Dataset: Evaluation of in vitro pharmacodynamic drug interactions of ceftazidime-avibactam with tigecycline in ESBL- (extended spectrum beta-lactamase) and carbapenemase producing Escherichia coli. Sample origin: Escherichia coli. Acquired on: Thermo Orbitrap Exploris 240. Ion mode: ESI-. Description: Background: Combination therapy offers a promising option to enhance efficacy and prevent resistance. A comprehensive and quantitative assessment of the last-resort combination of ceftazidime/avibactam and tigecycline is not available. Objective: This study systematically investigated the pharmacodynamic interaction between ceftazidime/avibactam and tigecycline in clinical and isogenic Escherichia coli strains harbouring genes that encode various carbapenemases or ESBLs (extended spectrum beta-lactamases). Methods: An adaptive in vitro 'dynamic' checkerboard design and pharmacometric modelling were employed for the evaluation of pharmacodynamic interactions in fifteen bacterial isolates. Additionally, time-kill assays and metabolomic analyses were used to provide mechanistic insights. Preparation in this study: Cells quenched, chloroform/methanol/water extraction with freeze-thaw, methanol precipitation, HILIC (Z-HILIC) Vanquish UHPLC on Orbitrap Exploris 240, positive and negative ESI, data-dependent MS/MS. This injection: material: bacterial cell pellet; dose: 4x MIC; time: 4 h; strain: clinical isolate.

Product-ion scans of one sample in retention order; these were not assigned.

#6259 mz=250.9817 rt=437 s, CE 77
|| m/z || Abund ||
|| 54.9468 || 51 ||
|| 76.9706 || 77 ||
|| 131.8665 || 67 ||
|| 167.9728 || 53 ||
|| 178.9839 || 100 ||
|| 196.9948 || 73 ||

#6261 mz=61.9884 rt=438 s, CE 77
|| m/z || Abund ||
|| 45.9935 || 6 ||
|| 61.9884 || 100 ||

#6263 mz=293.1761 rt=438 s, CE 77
|| m/z || Abund ||
|| 71.0141 || 4 ||
|| 148.0536 || 3 ||
|| 192.1159 || 9 ||
|| 193.1603 || 3 ||
|| 218.0956 || 2 ||
|| 220.1471 || 52 ||
|| 221.1549 || 100 ||
|| 236.1056 || 59 ||

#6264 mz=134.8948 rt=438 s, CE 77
|| m/z || Abund ||
|| 99.9259 || 14 ||
|| 134.8949 || 100 ||

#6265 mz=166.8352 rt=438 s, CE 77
|| m/z || Abund ||
|| 49.0555 || 2 ||
|| 76.9703 || 5 ||
|| 148.9730 || 9 ||
|| 166.8358 || 100 ||

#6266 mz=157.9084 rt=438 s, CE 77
|| m/z || Abund ||
|| 45.9935 || 4 ||
|| 61.9885 || 100 ||
|| 157.9085 || 37 ||

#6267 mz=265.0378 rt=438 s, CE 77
|| m/z || Abund ||
|| 57.9387 || 30 ||
|| 59.0138 || 49 ||
|| 96.9607 || 35 ||
|| 163.0234 || 46 ||
|| 178.9839 || 93 ||
|| 205.2578 || 32 ||
|| 222.9907 || 100 ||
|| 241.0011 || 79 ||

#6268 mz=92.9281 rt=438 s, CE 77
|| m/z || Abund ||
|| 65.0146 || 4 ||
|| 79.0629 || 4 ||
|| 92.9282 || 100 ||

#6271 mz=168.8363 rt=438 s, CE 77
|| m/z || Abund ||
|| 98.9337 || 1 ||
|| 126.9042 || 1 ||
|| 168.8364 || 100 ||

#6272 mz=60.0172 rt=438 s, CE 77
|| m/z || Abund ||
|| 60.0173 || 100 ||

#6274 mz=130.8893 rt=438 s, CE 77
|| m/z || Abund ||
|| 130.8553 || 1 ||
|| 130.8895 || 100 ||

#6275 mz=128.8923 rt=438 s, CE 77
|| m/z || Abund ||
|| 59.0864 || 1 ||
|| 128.8924 || 100 ||
